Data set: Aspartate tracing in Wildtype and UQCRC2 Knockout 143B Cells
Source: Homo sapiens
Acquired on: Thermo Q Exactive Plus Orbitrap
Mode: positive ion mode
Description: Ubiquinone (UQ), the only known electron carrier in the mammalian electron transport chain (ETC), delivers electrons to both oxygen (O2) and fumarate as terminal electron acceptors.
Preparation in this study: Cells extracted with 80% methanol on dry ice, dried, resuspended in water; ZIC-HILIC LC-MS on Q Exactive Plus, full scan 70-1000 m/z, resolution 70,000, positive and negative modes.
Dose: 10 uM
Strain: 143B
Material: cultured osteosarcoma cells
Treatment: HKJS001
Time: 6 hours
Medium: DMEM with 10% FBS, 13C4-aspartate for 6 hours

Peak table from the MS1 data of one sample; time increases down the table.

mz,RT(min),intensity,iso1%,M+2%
291.253,8.48,6.4e4,-,-
105.045,8.48,6.1e4,-,-
95.013,8.50,2.5e5,-,-
522.120,8.50,1.7e5,-,-
147.102,8.50,1.3e5,-,-
129.139,8.50,1.1e5,-,-
111.055,8.50,1.1e5,-,-
419.074,8.50,1.1e5,-,-
130.023,8.50,1.1e5,-,-
389.345,8.50,1.0e5,-,-
196.126,8.50,1.0e5,-,-
154.123,8.50,8.2e4,-,-
106.086,8.50,7.6e4,-,-
180.067,8.50,6.7e4,-,-
126.091,8.50,5.3e4,-,-
149.096,8.50,5.0e4,-,-
130.068,8.52,1.9e5,-,-
244.165,8.52,1.6e5,-,-
270.214,8.52,7.3e4,-,-
127.087,8.52,6.5e4,-,-
272.185,8.52,6.1e4,-,-
212.084,8.55,1.2e5,-,-
134.045,8.55,1.2e5,-,-
124.041,8.55,1.1e5,-,-
97.076,8.55,1.1e5,-,-
186.185,8.55,8.0e4,-,-
124.076,8.55,7.8e4,-,-
172.112,8.55,7.8e4,-,-
253.216,8.55,7.6e4,-,-
128.071,8.55,6.5e4,-,-
192.138,8.55,6.1e4,-,-
93.045,8.57,1.4e5,-,-
148.004,8.57,1.2e5,-,-
112.087,8.57,1.1e5,-,-
227.114,8.57,1.1e5,-,-
773.075,8.57,9.1e4,-,-
144.065,8.57,9.0e4,-,-
241.154,8.57,7.9e4,-,-
202.107,8.57,6.5e4,-,-
455.074,8.59,1.4e5,-,-
683.133,8.59,1.1e5,-,-
251.069,8.59,1.0e5,-,-
233.076,8.59,8.1e4,-,-
116.053,8.59,5.5e4,-,-
333.176,8.62,1.2e5,-,-
235.128,8.62,9.6e4,-,-
212.053,8.62,8.0e4,-,-
119.090,8.62,7.2e4,-,-
536.165,8.62,7.1e4,-,-
189.018,8.62,6.5e4,-,-
161.111,8.62,4.8e4,-,-
75.094,8.62,4.4e4,-,-
615.173,8.64,2.5e5,56,-
298.096,8.64,1.6e5,-,-
108.012,8.64,1.5e5,-,-
131.118,8.64,1.4e5,-,-
245.059,8.64,1.1e5,-,-
115.964,8.64,1.1e5,-,-
81.070,8.64,9.6e4,-,-
142.032,8.64,8.2e4,-,-
150.091,8.64,6.1e4,-,-
519.178,8.67,2.3e5,-,-
162.022,8.67,2.1e5,-,-
77.022,8.67,7.4e4,-,-
291.064,8.69,2.0e5,-,-
279.093,8.69,2.0e5,-,-
103.956,8.69,7.7e4,-,-
86.006,8.69,6.6e4,-,-
126.003,8.71,1.8e5,-,-
216.062,8.76,2.1e5,-,-
71.073,8.78,1.1e5,-,-
91.784,8.83,1.8e5,-,-
592.159,8.83,1.8e5,-,-
223.117,8.88,2.2e5,-,-
572.185,8.88,1.9e5,-,-
536.163,8.88,9.8e4,-,-
148.071,8.90,1.5e5,-,-
171.076,8.93,2.1e5,-,-
263.049,8.93,1.7e5,-,-
153.077,8.95,1.6e5,-,-
170.093,8.95,1.3e5,-,-
131.047,8.95,7.7e4,-,-
85.029,8.97,2.5e5,-,-
149.057,8.97,2.3e5,-,-
264.054,8.97,1.4e5,-,-
141.066,8.97,1.0e5,-,-
114.055,9.00,1.6e5,-,-
93.045,9.00,1.5e5,-,-
115.087,9.02,2.6e5,-,-
116.071,9.02,2.4e5,-,-
118.061,9.02,1.5e5,-,-
387.045,9.02,1.5e5,-,-
212.104,9.02,1.2e5,-,-
264.047,9.05,2.1e5,-,-
214.058,9.05,1.3e5,-,-
101.071,9.05,1.3e5,-,-
284.032,9.05,8.9e4,-,-
133.097,9.05,8.3e4,-,-
144.065,9.07,2.4e5,-,-
346.046,9.07,1.4e5,-,-
212.084,9.07,1.2e5,-,-
215.158,9.07,1.1e5,-,-
303.067,9.07,1.0e5,-,-
337.017,9.07,1.0e5,-,-
188.996,9.07,6.4e4,-,-
157.097,9.07,6.4e4,-,-
162.022,9.07,6.1e4,-,-
450.018,9.07,5.8e4,-,-
142.134,9.07,5.4e4,-,-
230.991,9.09,9.6e4,-,-
215.094,9.09,8.3e4,-,-
171.157,9.09,6.7e4,-,-
134.118,9.09,4.2e4,-,-
139.988,9.12,2.2e5,-,-
340.027,9.12,1.9e5,36,-
120.048,9.12,1.3e5,-,-
285.119,9.12,9.7e4,-,-
271.103,9.12,8.9e4,-,-
90.055,9.12,8.5e4,-,-
339.080,9.12,8.0e4,-,-
791.152,9.12,7.6e4,-,-
137.055,9.12,7.6e4,-,-
417.090,9.12,6.3e4,-,-
178.009,9.12,5.0e4,-,-
685.202,9.12,4.2e4,-,-
91.050,9.14,2.3e5,-,-
323.002,9.14,1.4e5,-,-
289.051,9.14,1.2e5,-,-
327.015,9.14,9.2e4,-,-
76.031,9.14,8.8e4,-,-
124.041,9.14,8.7e4,-,-
157.074,9.14,6.1e4,-,-
276.166,9.14,6.0e4,-,-
324.997,9.14,5.9e4,-,-
373.029,9.14,5.7e4,-,-
190.011,9.14,5.5e4,-,-
232.986,9.14,4.7e4,-,-
759.220,9.14,4.7e4,-,-
197.041,9.17,8.3e4,-,-
741.124,9.17,7.7e4,-,-
222.149,9.17,4.8e4,-,-
519.178,9.19,1.7e5,-,-
187.001,9.19,1.3e5,-,-
234.025,9.19,1.2e5,-,-
195.016,9.19,7.9e4,-,-
310.113,9.19,7.3e4,-,-
129.066,9.19,7.0e4,-,-
157.988,9.19,6.8e4,-,-
382.989,9.19,3.1e4,-,-
114.066,9.21,2.6e5,-,-
136.048,9.21,9.1e4,-,-
126.055,9.21,8.5e4,-,-
184.089,9.21,7.7e4,-,-
198.128,9.21,5.5e4,-,-
483.045,9.21,4.0e4,-,-
311.091,9.21,3.2e4,-,-
290.020,9.24,2.3e5,-,-
405.009,9.24,1.7e5,-,-
324.059,9.24,1.2e5,-,-
194.032,9.24,1.2e5,-,-
213.040,9.24,1.1e5,-,-
445.060,9.24,1.0e5,-,-
168.065,9.24,9.9e4,-,-
275.039,9.24,9.6e4,-,-
616.044,9.24,8.0e4,-,-
112.051,9.24,7.8e4,-,-
205.082,9.24,7.6e4,-,-
249.108,9.24,6.4e4,-,-
116.962,9.24,5.2e4,-,-
93.070,9.24,4.0e4,-,-
292.102,9.24,4.0e4,-,-
248.123,9.24,3.8e4,-,-
332.185,9.24,3.1e4,-,-
519.126,9.26,1.5e5,-,-
611.099,9.26,1.4e5,-,-
423.130,9.26,1.4e5,-,-
653.145,9.26,6.6e4,-,-
615.153,9.26,6.5e4,-,-
127.112,9.26,4.3e4,-,-
428.179,9.26,4.0e4,-,-
819.123,9.29,1.2e5,-,-
520.181,9.29,4.9e4,-,-
257.028,9.29,4.2e4,-,-
212.084,9.31,1.5e5,-,-
212.086,9.31,1.4e5,-,-
456.200,9.31,9.6e4,-,-
228.123,9.31,5.4e4,-,-
422.035,9.31,5.4e4,-,-
388.181,9.31,5.0e4,-,-
308.072,9.31,4.4e4,-,-
183.993,9.31,3.1e4,-,-
149.081,9.33,4.5e4,-,-
184.133,9.33,3.5e4,-,-
125.096,9.33,3.1e4,-,-
630.071,9.36,1.7e5,-,-
169.072,9.36,6.9e4,-,-
277.122,9.36,6.5e4,-,-
227.128,9.36,4.3e4,-,-
308.279,9.36,3.4e4,-,-
234.001,9.38,7.8e4,-,-
